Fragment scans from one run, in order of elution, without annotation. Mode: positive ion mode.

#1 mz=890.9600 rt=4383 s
mz <- c(550.817, 566.739, 577.737, 589.443, 591.663, 603.692, 605.718, 606.791, 617.562, 623.738, 624.838, 814.937, 838.020, 854.990, 856.041, 859.014, 872.904, 874.020)
intensity <- c(4, 5, 4, 6, 18, 5, 6, 3, 4, 8, 5, 4, 11, 4, 44, 4, 55, 100)

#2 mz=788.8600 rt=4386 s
mz <- c(184.073, 185.076, 788.854)
intensity <- c(100, 2, 22)

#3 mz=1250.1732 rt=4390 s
mz <- c(624.704, 639.635, 640.543, 983.136, 983.926, 1121.255, 1142.600, 1177.485, 1189.414, 1191.354, 1192.401, 1203.421, 1205.710, 1219.526, 1221.424, 1232.890, 1233.562, 1234.363)
intensity <- c(13, 19, 5, 8, 7, 7, 6, 6, 8, 19, 10, 8, 11, 7, 6, 18, 100, 11)

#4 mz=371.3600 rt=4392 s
mz <- c(149.166, 161.201, 162.166, 163.157, 177.207, 205.235, 217.275, 219.244, 230.284, 231.249, 234.280, 235.285, 244.272, 259.285, 261.318, 274.329, 288.358, 289.343)
intensity <- c(33, 37, 39, 34, 37, 27, 50, 35, 31, 36, 52, 41, 94, 100, 68, 50, 45, 84)

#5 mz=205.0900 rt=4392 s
mz <- c(93.116, 95.109, 107.107, 109.105, 111.142, 121.121, 123.075, 125.159, 133.045, 135.159, 145.062, 147.176, 149.119, 163.169, 163.961, 177.231, 187.148, 188.130)
intensity <- c(8, 4, 4, 34, 7, 10, 11, 7, 4, 29, 5, 12, 100, 14, 5, 9, 17, 7)

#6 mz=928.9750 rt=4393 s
mz <- c(604.749, 606.661, 608.605, 628.739, 661.717, 869.799, 870.964, 872.087, 873.056, 874.130, 883.299, 884.289, 894.046, 895.137, 898.105, 902.160, 911.985, 913.070)
intensity <- c(3, 4, 4, 4, 4, 9, 3, 5, 3, 5, 4, 5, 15, 16, 5, 4, 100, 83)

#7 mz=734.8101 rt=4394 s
mz <- c(184.073, 338.377, 352.356, 356.385, 562.590, 580.600, 646.684, 664.694, 734.814)
intensity <- c(100, 3, 5, 3, 3, 2, 4, 4, 20)

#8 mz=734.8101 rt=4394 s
mz <- c(184.048, 356.417, 580.711, 646.819, 664.871, 716.028, 717.017, 717.926)
intensity <- c(13, 3, 8, 7, 5, 4, 20, 100)

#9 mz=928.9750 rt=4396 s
mz <- c(579.705, 607.704, 627.733, 629.807, 855.164, 869.144, 871.041, 872.052, 873.052, 882.983, 893.097, 894.129, 896.100, 897.140, 910.296, 911.114, 912.044, 912.921)
intensity <- c(4, 12, 9, 7, 5, 7, 5, 4, 8, 4, 10, 20, 5, 8, 12, 86, 100, 5)

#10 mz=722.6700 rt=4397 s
mz <- c(353.346, 355.430, 359.435, 364.415, 369.445, 371.453, 520.674, 596.738, 632.921, 662.864, 663.851, 664.749, 665.924, 666.827, 686.666, 704.624, 705.687, 706.685)
intensity <- c(10, 7, 6, 12, 21, 33, 5, 7, 5, 11, 11, 10, 5, 6, 7, 54, 100, 8)

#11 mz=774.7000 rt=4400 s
mz <- c(95.086, 97.101, 109.101, 111.117, 123.116, 184.073, 385.268, 745.831)
intensity <- c(3, 5, 5, 3, 4, 100, 2, 2)

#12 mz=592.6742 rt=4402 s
mz <- c(591.663, 592.298, 592.341, 592.386, 592.429, 592.473, 592.512, 592.674, 592.824, 592.864, 592.907, 592.951, 592.996)
intensity <- c(16, 1, 1, 1, 1, 1, 1, 100, 1, 1, 1, 1, 1)

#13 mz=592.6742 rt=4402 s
mz <- c(592.211, 592.883)
intensity <- c(30, 100)

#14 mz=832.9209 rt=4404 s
mz <- c(355.152, 520.731, 576.739, 590.813, 798.044, 815.003, 816.016)
intensity <- c(6, 7, 13, 9, 8, 77, 100)

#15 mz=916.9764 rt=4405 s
mz <- c(592.767, 843.142, 864.087, 882.053, 882.867, 898.263, 899.162, 900.102)
intensity <- c(2, 4, 11, 100, 3, 4, 19, 29)

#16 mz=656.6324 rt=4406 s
mz <- c(367.396, 383.429, 400.326, 411.429, 439.410, 467.518, 468.564, 495.602, 524.664, 525.636, 580.715, 597.597, 598.522, 600.395, 620.729, 621.497, 638.580, 639.559)
intensity <- c(9, 12, 15, 10, 63, 11, 10, 11, 27, 100, 8, 9, 12, 13, 13, 11, 90, 61)

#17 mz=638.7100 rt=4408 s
mz <- c(619.966, 620.905)
intensity <- c(100, 10)

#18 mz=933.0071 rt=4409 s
mz <- c(577.662, 603.745, 605.683, 631.812, 633.738, 635.803, 659.755, 661.782, 687.875, 857.089, 870.159, 873.136, 880.141, 897.367, 898.134, 914.451, 915.228, 916.130)
intensity <- c(18, 9, 28, 12, 26, 5, 20, 7, 9, 6, 4, 3, 13, 5, 53, 7, 46, 100)

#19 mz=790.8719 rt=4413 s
mz <- c(184.134, 338.403, 534.727, 535.788, 552.785, 592.775, 605.733, 649.777, 730.815, 747.299, 772.920, 773.999)
intensity <- c(4, 2, 8, 5, 3, 17, 17, 2, 3, 2, 37, 100)

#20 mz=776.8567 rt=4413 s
mz <- c(97.101, 111.117, 125.132, 184.073, 216.231, 244.264, 254.284, 268.299, 272.294, 282.314, 296.330, 300.325, 328.355, 356.387, 758.846, 776.857)
intensity <- c(2, 1, 1, 5, 1, 1, 1, 5, 16, 3, 7, 31, 1, 4, 5, 100)

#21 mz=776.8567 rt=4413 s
mz <- c(184.147, 272.303, 392.331, 409.429, 730.907, 758.462, 759.220, 759.979)
intensity <- c(2, 7, 4, 2, 3, 8, 41, 100)

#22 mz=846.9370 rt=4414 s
mz <- c(184.073, 534.597, 535.600, 562.629, 576.644, 590.660, 591.663, 594.655, 828.927, 829.928, 830.932, 846.936)
intensity <- c(1, 5, 2, 1, 1, 10, 4, 1, 4, 3, 1, 100)

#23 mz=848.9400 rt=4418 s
mz <- c(534.596, 535.599, 536.603, 590.659, 591.663, 592.666, 595.657, 829.929, 830.933, 847.393, 848.941)
intensity <- c(2, 5, 1, 3, 10, 4, 1, 7, 4, 1, 100)

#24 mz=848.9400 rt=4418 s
mz <- c(534.893, 535.879, 590.979, 591.964, 830.329, 831.325)
intensity <- c(9, 16, 16, 36, 100, 5)

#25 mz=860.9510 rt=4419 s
mz <- c(575.772, 576.780, 592.795, 650.917, 800.855, 826.098, 829.021, 842.502, 843.281, 844.052)
intensity <- c(2, 3, 2, 7, 3, 3, 2, 15, 41, 100)

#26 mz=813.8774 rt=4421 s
mz <- c(184.004, 463.655, 477.561, 533.664, 561.742, 589.771, 603.745, 631.823, 645.807, 659.893, 673.881, 687.847, 701.935, 715.925, 729.953, 743.911, 758.003, 795.953)
intensity <- c(15, 9, 10, 9, 10, 11, 11, 10, 12, 11, 15, 11, 10, 11, 13, 11, 12, 100)

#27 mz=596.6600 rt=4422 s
mz <- c(577.836, 578.727)
intensity <- c(86, 100)

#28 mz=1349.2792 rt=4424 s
mz <- c(694.697, 722.807, 723.809, 737.909, 739.721, 740.847, 749.802, 765.203, 842.621, 943.085, 1095.249, 1156.397, 1238.109, 1248.630, 1290.705, 1292.313, 1332.596, 1333.560)
intensity <- c(15, 13, 17, 33, 18, 15, 12, 15, 11, 10, 12, 11, 10, 10, 29, 17, 100, 22)

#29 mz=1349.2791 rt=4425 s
mz <- c(712.888, 722.703, 723.817, 736.780, 737.876, 738.841, 744.918, 764.935, 765.747, 1173.916, 1245.362, 1261.304, 1277.088, 1289.496, 1313.907, 1330.675, 1331.484, 1332.498)
intensity <- c(16, 88, 16, 67, 49, 39, 24, 28, 16, 17, 19, 26, 16, 34, 33, 33, 100, 30)

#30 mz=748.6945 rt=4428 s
mz <- c(184.073, 185.077, 300.326, 385.271)
intensity <- c(100, 2, 3, 6)

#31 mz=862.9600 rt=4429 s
mz <- c(507.702, 563.603, 589.677, 844.220, 845.187, 846.028)
intensity <- c(2, 5, 3, 19, 39, 100)

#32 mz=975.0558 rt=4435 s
mz <- c(561.525, 649.779, 675.849, 677.900, 701.747, 703.825, 899.143, 900.219, 912.145, 915.007, 916.215, 919.132, 922.277, 939.346, 940.191, 942.999, 957.068, 958.162)
intensity <- c(3, 3, 4, 4, 5, 4, 3, 3, 4, 3, 3, 3, 18, 5, 63, 3, 49, 100)

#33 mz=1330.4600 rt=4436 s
mz <- c(352.393, 353.396, 354.399, 356.387, 646.720, 647.724, 648.727, 664.730, 665.734, 666.738)
intensity <- c(20, 15, 2, 2, 4, 9, 4, 50, 100, 50)

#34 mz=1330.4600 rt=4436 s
mz <- c(664.927, 665.897, 666.849, 667.542)
intensity <- c(52, 100, 47, 2)

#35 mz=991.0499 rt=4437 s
mz <- c(577.610, 579.651, 605.653, 607.721, 633.772, 661.777, 663.833, 689.772, 691.785, 717.789, 719.867, 973.326, 974.177)
intensity <- c(64, 33, 62, 5, 2, 5, 6, 100, 100, 67, 8, 7, 16)

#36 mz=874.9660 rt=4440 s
mz <- c(562.755, 575.681, 590.830, 601.671, 618.812, 689.771, 840.045, 856.125, 857.151, 858.105)
intensity <- c(7, 9, 9, 6, 7, 4, 7, 5, 61, 100)

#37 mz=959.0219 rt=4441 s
mz <- c(885.126, 906.107, 924.122, 940.305, 941.161, 942.132)
intensity <- c(3, 11, 100, 3, 14, 31)

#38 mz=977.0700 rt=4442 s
mz <- c(705.910, 922.080, 941.238, 942.176, 958.252, 959.216, 960.153)
intensity <- c(2, 3, 9, 12, 5, 100, 9)

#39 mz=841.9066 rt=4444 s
mz <- c(533.521, 547.646, 561.765, 589.795, 603.780, 617.822, 631.732, 645.883, 659.868, 673.885, 687.821, 715.908, 729.982, 743.983, 757.941, 771.991, 786.051, 824.047)
intensity <- c(9, 9, 9, 10, 9, 9, 10, 8, 8, 12, 8, 13, 9, 8, 12, 11, 8, 100)

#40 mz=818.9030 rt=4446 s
mz <- c(183.993, 300.326, 534.759, 562.818, 590.800, 633.574, 773.040, 800.409, 801.030, 801.984, 802.901)
intensity <- c(2, 4, 2, 3, 4, 2, 3, 3, 26, 100, 3)

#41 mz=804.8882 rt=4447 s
mz <- c(184.073, 272.294, 282.315, 296.331, 300.326, 301.329, 328.357, 356.388, 786.877, 804.888)
intensity <- c(2, 3, 4, 10, 43, 2, 2, 2, 4, 100)

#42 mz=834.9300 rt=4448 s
mz <- c(93.057, 97.101, 100.938, 106.878, 109.100, 153.998, 184.073, 226.043, 268.300, 285.138, 324.358, 338.377, 348.404, 356.387, 388.061, 540.801, 657.201, 767.485)
intensity <- c(2, 5, 3, 3, 4, 3, 100, 2, 9, 3, 3, 9, 3, 6, 3, 3, 3, 3)

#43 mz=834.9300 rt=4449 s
mz <- c(184.140, 355.150, 356.331, 357.168, 578.814, 635.602, 638.858, 663.083, 680.873, 738.263, 744.848, 774.755, 776.902, 789.051, 798.536, 803.200, 816.928, 817.937)
intensity <- c(8, 12, 25, 11, 9, 7, 5, 7, 31, 6, 6, 10, 10, 6, 5, 10, 92, 100)

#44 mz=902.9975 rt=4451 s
mz <- c(370.360, 603.676, 605.708, 650.931, 842.929, 845.093, 866.981, 868.118, 884.097, 885.217, 886.094)
intensity <- c(2, 14, 3, 4, 2, 3, 3, 4, 7, 35, 100)

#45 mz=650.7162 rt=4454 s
mz <- c(282.327, 300.369, 328.379, 328.991, 338.385, 356.431, 370.420, 594.729, 632.765)
intensity <- c(2, 4, 100, 4, 3, 11, 8, 4, 4)

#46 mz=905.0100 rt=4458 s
mz <- c(356.385, 549.784, 577.689, 603.688, 604.865, 605.679, 607.830, 631.505, 844.973, 870.041, 873.253, 886.368, 887.329, 888.081, 888.819)
intensity <- c(6, 4, 6, 13, 6, 26, 3, 4, 2, 3, 3, 9, 45, 100, 3)

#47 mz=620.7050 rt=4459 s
mz <- c(620.256, 620.895)
intensity <- c(19, 100)

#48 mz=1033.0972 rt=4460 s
mz <- c(95.969, 111.886, 115.075, 121.101, 123.117, 163.146, 202.121, 204.100, 220.132, 245.099, 247.952, 254.279, 317.173, 478.084, 620.686, 624.491, 769.320, 1015.031)
intensity <- c(51, 43, 88, 53, 59, 51, 56, 100, 77, 47, 40, 47, 45, 45, 61, 47, 44, 85)

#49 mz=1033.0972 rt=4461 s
mz <- c(677.675, 731.959, 733.925, 759.935, 901.128, 945.211, 963.318, 968.258, 969.978, 973.078, 975.100, 980.312, 984.015, 998.085, 999.955, 1001.083, 1015.151, 1016.112)
intensity <- c(10, 14, 14, 9, 9, 13, 8, 18, 8, 13, 10, 20, 16, 27, 36, 8, 100, 39)

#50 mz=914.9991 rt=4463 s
mz <- c(574.774, 589.905, 590.825, 630.835, 646.912, 817.051, 831.123, 855.221, 857.174, 859.163, 873.176, 879.111, 880.100, 881.054, 883.031, 896.192, 897.116, 898.124)
intensity <- c(6, 4, 7, 11, 6, 15, 8, 7, 8, 11, 7, 8, 37, 4, 8, 11, 87, 100)

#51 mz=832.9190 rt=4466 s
mz <- c(184.183, 328.390, 355.144, 356.355, 435.466, 503.191, 508.573, 590.878, 773.704, 787.042, 796.907, 798.037, 801.836, 815.006, 816.024)
intensity <- c(3, 4, 10, 15, 2, 2, 2, 3, 2, 6, 3, 6, 2, 59, 100)

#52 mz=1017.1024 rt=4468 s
mz <- c(661.809, 676.643, 687.767, 689.576, 715.889, 717.805, 885.030, 941.120, 956.929, 958.788, 961.194, 964.160, 981.413, 982.332, 985.080, 986.992, 999.274, 1000.213)
intensity <- c(26, 12, 19, 41, 22, 34, 9, 8, 18, 8, 15, 12, 8, 51, 11, 11, 89, 100)

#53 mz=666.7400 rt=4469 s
mz <- c(648.016, 649.014)
intensity <- c(100, 7)

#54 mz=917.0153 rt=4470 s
mz <- c(300.358, 324.281, 342.362, 594.780, 631.822, 819.075, 856.963, 858.979, 864.249, 881.381, 882.090, 883.192, 899.012, 900.071)
intensity <- c(2, 2, 3, 2, 2, 4, 4, 3, 2, 7, 17, 3, 56, 100)

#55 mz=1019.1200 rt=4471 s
mz <- c(577.715, 579.776, 605.622, 607.701, 620.852, 633.671, 689.759, 691.838, 717.786, 719.773, 745.901, 747.909, 959.278, 964.013, 983.246, 984.289, 1001.211, 1002.124)
intensity <- c(7, 3, 90, 6, 3, 11, 13, 11, 100, 59, 20, 4, 3, 5, 6, 6, 71, 14)

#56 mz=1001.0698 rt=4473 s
mz <- c(538.775, 643.845, 676.937, 677.990, 718.067, 758.515, 761.252, 888.357, 927.228, 938.056, 941.079, 948.164, 965.205, 966.178, 967.015, 971.211, 983.126, 984.146)
intensity <- c(3, 2, 4, 2, 2, 2, 3, 3, 14, 2, 4, 11, 10, 100, 2, 3, 42, 39)

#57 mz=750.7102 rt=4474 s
mz <- c(361.417, 364.269, 369.394, 383.169, 387.430, 390.341, 392.420, 596.681, 609.567, 648.902, 690.405, 692.362, 705.003, 706.869, 714.950, 715.778, 732.720, 733.784)
intensity <- c(28, 87, 14, 14, 35, 59, 32, 11, 12, 9, 14, 9, 10, 9, 19, 14, 100, 63)

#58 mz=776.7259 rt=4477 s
mz <- c(95.086, 123.117, 125.000, 184.073, 185.077, 254.284, 268.300, 272.294, 282.315, 296.330, 300.325, 356.387, 385.272, 387.285, 492.550, 520.581, 730.778, 776.736)
intensity <- c(4, 4, 3, 100, 5, 4, 6, 9, 9, 8, 19, 4, 13, 4, 12, 14, 4, 11)

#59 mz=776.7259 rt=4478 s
mz <- c(184.101, 300.372, 369.412, 385.312, 390.393, 392.355, 492.743, 520.685, 591.536, 716.829, 718.719, 720.739, 730.991, 740.978, 741.812, 758.234, 758.966, 759.930)
intensity <- c(9, 4, 42, 15, 9, 32, 26, 30, 15, 6, 7, 6, 12, 8, 4, 11, 65, 100)

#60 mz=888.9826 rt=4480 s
mz <- c(562.817, 576.823, 577.867, 589.832, 590.847, 594.778, 604.747, 620.841, 632.943, 829.128, 830.423, 853.389, 854.186, 855.103, 857.329, 871.122, 872.119, 872.868)
intensity <- c(2, 7, 3, 2, 3, 2, 3, 3, 4, 7, 3, 5, 8, 2, 3, 57, 100, 2)

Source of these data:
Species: Homo sapiens
Acquired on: LTQ Orbitrap Velos
This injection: treatment: icMERS-CoV infection; time: 36 h; material: primary lung fibroblasts; method: lipidomics LC-MS/MS, HSST3 column, positive mode
Title: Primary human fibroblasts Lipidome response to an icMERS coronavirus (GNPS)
